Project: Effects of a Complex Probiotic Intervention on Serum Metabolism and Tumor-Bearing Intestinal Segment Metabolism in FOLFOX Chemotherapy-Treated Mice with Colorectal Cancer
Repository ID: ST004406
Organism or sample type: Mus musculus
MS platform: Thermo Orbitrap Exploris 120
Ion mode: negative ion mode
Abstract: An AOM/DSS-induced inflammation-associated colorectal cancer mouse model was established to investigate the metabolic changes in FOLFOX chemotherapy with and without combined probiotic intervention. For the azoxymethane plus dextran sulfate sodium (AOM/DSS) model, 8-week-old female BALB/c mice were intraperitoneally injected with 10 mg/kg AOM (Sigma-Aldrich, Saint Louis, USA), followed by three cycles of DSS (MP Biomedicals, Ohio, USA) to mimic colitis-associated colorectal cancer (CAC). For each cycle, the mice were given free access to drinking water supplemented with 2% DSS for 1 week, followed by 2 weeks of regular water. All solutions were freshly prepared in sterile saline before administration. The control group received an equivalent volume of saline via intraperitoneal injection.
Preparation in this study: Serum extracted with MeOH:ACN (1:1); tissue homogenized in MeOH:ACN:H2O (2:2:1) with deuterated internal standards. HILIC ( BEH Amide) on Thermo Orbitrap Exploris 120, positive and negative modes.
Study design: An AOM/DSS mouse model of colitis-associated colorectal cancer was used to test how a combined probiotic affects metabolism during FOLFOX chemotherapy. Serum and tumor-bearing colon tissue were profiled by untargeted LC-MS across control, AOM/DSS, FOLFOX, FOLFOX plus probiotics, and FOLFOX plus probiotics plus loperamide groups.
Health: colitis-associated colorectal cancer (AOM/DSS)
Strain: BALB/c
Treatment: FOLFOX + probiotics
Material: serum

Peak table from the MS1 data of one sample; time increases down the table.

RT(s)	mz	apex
144	269.087	3.3e4
144	288.163	1.7e5
144	190.071	4.1e4
145	256.058	7.5e5
145	242.051	5.6e5
145	188.082	1.5e5
145	186.076	1.2e5
145	281.239	8.8e4
145	220.082	7.6e4
145	280.103	3.8e4
145	436.951	3.3e4
145	408.183	3.1e4
146	215.032	7.8e5
146	386.199	6.0e5
146	98.024	1.8e6
146	285.093	5.3e5
146	258.074	2.7e5
146	222.097	1.4e5
146	367.104	1.2e5
146	273.090	1.1e5
146	525.033	1.1e5
146	319.139	6.3e4
146	175.097	5.7e4
146	144.102	5.2e4
146	320.115	4.0e4
146	346.024	3.5e4
146	325.077	3.3e4
146	405.047	3.0e4
147	384.183	1.6e6
147	643.287	5.3e5
147	465.143	2.1e5
147	261.087	1.5e5
147	229.007	9.8e4
147	147.066	9.6e4
147	236.078	9.6e4
147	300.119	8.8e4
147	327.071	7.3e4
147	412.182	5.4e4
147	299.073	5.2e4
147	245.113	4.6e4
147	362.048	4.5e4
148	130.050	9.7e5
148	88.040	2.2e5
148	622.302	2.2e5
148	336.071	2.1e5
148	253.092	1.5e5
148	343.087	1.2e5
148	315.067	1.1e5
148	202.108	1.1e5
148	193.071	9.2e4
148	238.020	8.5e4
148	423.124	5.2e4
149	622.210	1.2e5
149	251.095	6.3e4
149	321.108	6.1e4
149	301.216	3.0e4
149	261.006	1.1e6
149	216.066	1.7e5
149	400.179	1.5e5
149	447.092	1.2e5
149	258.112	8.1e4
149	521.238	6.6e4
149	282.987	3.4e4
150	595.287	1.3e6
150	382.168	9.2e4
150	288.017	5.8e4
151	146.965	2.0e6
151	568.266	5.3e4
152	643.286	2.1e6
152	360.184	4.4e5
152	212.022	4.0e5
152	169.833	6.2e4
152	544.266	6.0e4
152	374.076	5.3e4
152	271.227	4.7e4
152	167.836	4.7e4
152	245.042	4.2e4
152	184.061	3.9e4
152	261.080	3.3e4
152	103.035	1.7e6
152	314.063	1.1e6
152	109.040	9.6e5
152	701.289	8.6e5
152	704.264	5.8e5
152	204.029	5.5e5
152	106.041	4.6e5
152	717.263	3.6e5
152	316.060	3.5e5
152	720.238	3.5e5
152	395.098	3.5e5
152	160.040	3.1e5
152	123.901	2.9e5
152	132.867	2.5e5
152	102.038	2.3e5
152	253.143	2.3e5
152	677.245	2.0e5
152	134.864	1.7e5
152	300.119	1.5e5
152	95.025	1.5e5
152	276.075	1.4e5
152	469.098	1.4e5
152	693.218	1.2e5
152	125.900	1.2e5
152	206.045	1.1e5
152	437.073	1.1e5
152	327.217	9.0e4
152	136.862	7.9e4
152	194.905	7.7e4
152	313.114	7.7e4
152	165.005	6.9e4
152	299.185	6.4e4
152	277.103	6.0e4
152	140.010	5.8e4
152	433.208	5.7e4
152	335.065	5.7e4
152	257.077	5.4e4
152	139.025	5.1e4
152	226.986	4.7e4
152	157.086	4.7e4
152	440.177	4.6e4
152	356.170	4.5e4
152	229.082	4.2e4
152	443.114	4.1e4
152	126.904	4.1e4
152	127.897	4.0e4
152	254.113	3.7e4
152	82.954	3.6e4
152	242.014	3.6e4
152	81.045	3.5e4
153	598.305	3.3e5
153	236.004	2.1e5
153	173.025	1.6e5
153	75.008	1.5e5
153	327.092	6.0e4
153	102.031	5.4e4
153	267.992	5.0e4
153	267.025	4.9e4
153	215.082	3.5e4
153	224.004	3.2e4
153	102.027	3.1e4
154	158.988	4.7e4
154	511.252	3.6e4
154	260.088	3.6e4
154	254.014	9.2e5
154	303.093	6.6e5
154	381.227	2.1e5
154	243.159	1.4e5
154	110.044	6.9e4
154	266.040	6.6e4
154	277.055	6.4e4
154	391.067	5.5e4
154	204.049	5.0e4
154	205.033	3.6e4
154	138.987	3.4e4
154	148.040	3.4e4
155	240.098	1.3e6
155	571.287	5.4e5
155	322.059	2.9e5
155	225.149	1.7e5
155	262.048	1.4e5
155	309.056	9.0e4
155	525.268	8.4e4
155	339.067	7.2e4
155	245.084	7.2e4
155	204.063	7.2e4
155	398.124	6.9e4
155	330.030	6.4e4
155	279.046	6.4e4
155	404.062	6.1e4
155	222.029	6.0e4
155	425.122	5.6e4
155	300.038	4.6e4
155	437.289	3.4e4
155	162.022	3.1e4
156	147.066	5.0e5
156	246.073	4.1e5
156	351.131	1.8e5
156	146.045	1.6e5
156	307.093	9.1e4
156	306.083	8.8e4
156	165.068	5.4e4
156	99.021	3.4e4
156	418.324	3.0e4
156	249.048	6.1e5
156	244.097	6.0e5
156	228.083	5.8e5
156	381.150	4.8e5
156	356.152	4.6e5
156	116.035	2.6e5
156	216.087	2.0e5
156	112.040	1.2e5
156	74.024	1.0e5
156	393.133	7.8e4
156	265.022	7.3e4
156	407.130	6.2e4
156	412.182	5.5e4
156	157.061	5.5e4
156	257.062	4.4e4
156	213.185	3.0e4
157	119.034	1.9e6
157	103.035	1.3e6
157	330.166	1.0e6
157	293.207	7.5e5
157	278.087	7.3e5
157	212.089	5.2e5
157	366.202	5.0e5
157	364.280	4.3e5
157	427.170	4.2e5
157	432.249	3.8e5
157	398.264	3.7e5
157	369.176	3.2e5
157	244.081	3.2e5
157	327.191	3.0e5
157	191.019	3.0e5
157	260.076	3.0e5
157	340.123	2.7e5
157	262.092	2.5e5
157	159.040	2.4e5
157	285.084	2.3e5
157	283.163	2.3e5
157	434.180	2.0e5
157	197.092	1.9e5
157	175.097	1.7e5
157	317.147	1.7e5
157	184.072	1.7e5
157	367.299	1.7e5
157	296.181	1.6e5
157	228.063	1.6e5
157	131.084	1.4e5
157	288.059	1.3e5
157	205.107	1.3e5
157	272.098	1.2e5
157	443.165	1.1e5
157	183.077	1.0e5
157	225.108	1.0e5
157	174.076	1.0e5
157	299.136	9.8e4
157	286.181	9.1e4
157	285.129	8.8e4
157	333.121	8.7e4
157	326.072	8.4e4
157	382.134	8.4e4
157	215.064	8.3e4
157	310.113	8.3e4
157	215.109	8.2e4
157	299.097	8.1e4
157	225.064	7.9e4
157	365.119	7.6e4
157	252.098	7.4e4
157	85.029	6.9e4
157	310.124	6.6e4
157	113.035	6.0e4
157	140.035	6.0e4
157	280.102	5.8e4
157	408.131	5.8e4
157	114.019	5.7e4
157	198.089	5.7e4
157	157.025	5.7e4
157	354.102	4.0e4
158	344.133	1.7e6
158	179.055	6.3e5
158	367.104	5.1e5
158	288.075	4.4e5
158	200.092	3.6e5
158	319.090	2.7e5
158	158.081	2.6e5
158	351.175	2.0e5
158	451.088	2.0e5
158	307.083	1.7e5
158	389.289	1.5e5
158	274.001	1.5e5
158	99.008	1.3e5
158	366.107	1.3e5
158	220.082	1.3e5
158	460.183	1.2e5
158	359.148	1.2e5
158	217.118	1.0e5
158	221.154	9.2e4
158	115.003	9.1e4
158	234.998	8.7e4
158	154.036	8.0e4
158	416.095	6.8e4
158	365.088	6.7e4
158	383.144	5.9e4
158	177.040	5.5e4
158	450.092	5.3e4
158	123.019	5.2e4
158	338.134	5.0e4
158	286.964	4.9e4
158	223.797	4.4e4
158	188.019	3.7e4
158	275.070	3.6e4
158	159.029	3.5e4
158	255.218	3.2e4
158	189.066	5.6e5
158	165.033	4.2e5
158	215.032	3.4e5
158	87.020	3.1e5
158	439.192	2.7e5
158	117.019	2.5e5
158	310.149	2.4e5
158	129.019	2.1e5
158	267.122	1.8e5
158	384.197	1.7e5
158	338.087	1.4e5
158	188.082	1.3e5
158	277.072	1.2e5
158	481.234	1.1e5
158	410.146	1.0e5
158	252.061	1.0e5
158	374.144	9.3e4
158	342.118	9.2e4
158	186.076	8.9e4
158	209.066	8.8e4
158	291.094	8.0e4
158	285.093	7.0e4
158	269.087	6.2e4
158	163.024	6.2e4
158	267.082	5.3e4
158	190.035	5.0e4
158	425.109	4.9e4
158	324.092	4.3e4
158	145.098	3.8e4
158	134.047	3.5e4
158	468.103	3.3e4
158	251.077	3.1e4
159	176.092	1.1e6
159	437.212	6.8e5
159	208.027	6.7e5
159	398.165	3.3e5
159	185.012	3.1e5
159	150.022	2.8e5
159	169.061	2.1e5
159	247.165	1.9e5
159	88.040	1.8e5
159	283.028	1.7e5
159	481.202	1.5e5
159	207.076	1.4e5
159	457.234	1.4e5
159	173.008	1.4e5
159	300.105	1.4e5
159	428.175	1.4e5
159	102.056	1.4e5
159	142.998	1.2e5
159	147.029	1.2e5
159	254.079	1.2e5
159	217.029	1.0e5
159	190.050	8.9e4
159	82.029	7.4e4
159	497.197	6.6e4
159	302.105	5.9e4
159	154.061	5.8e4
159	260.058	5.2e4
159	158.045	4.3e4
159	431.219	4.1e4
159	235.082	3.7e4
159	337.094	3.6e4
159	133.014	3.3e4
160	281.098	9.5e5
160	322.076	3.5e5
160	303.080	2.6e5
160	635.281	2.2e5
160	188.092	2.2e5
160	128.071	1.1e5
160	321.079	1.0e5
160	200.103	9.1e4
160	397.114	7.7e4
160	342.137	4.8e4
160	255.214	4.7e4
160	409.146	3.6e4
160	146.045	3.1e5
160	336.134	9.8e4
160	219.976	9.1e4
160	404.062	3.7e4
161	332.152	3.8e5
161	433.234	3.5e5
161	623.342	1.3e5
161	245.042	1.1e5
161	243.080	9.3e4
161	143.991	8.4e4
161	381.083	6.0e4
161	222.951	3.1e4
162	159.056	2.1e5
162	523.253	1.6e5
162	311.221	1.4e5
162	409.234	7.3e4
162	339.067	5.7e4
162	119.946	4.0e4
162	381.113	3.7e4
162	236.077	3.6e4
163	254.014	8.8e5
163	303.093	5.8e5
163	272.061	4.4e5
163	203.045	3.8e5
163	272.053	1.6e5
163	381.227	1.3e5
163	162.939	8.9e4
163	228.992	6.7e4
163	274.050	6.5e4
163	266.040	6.2e4
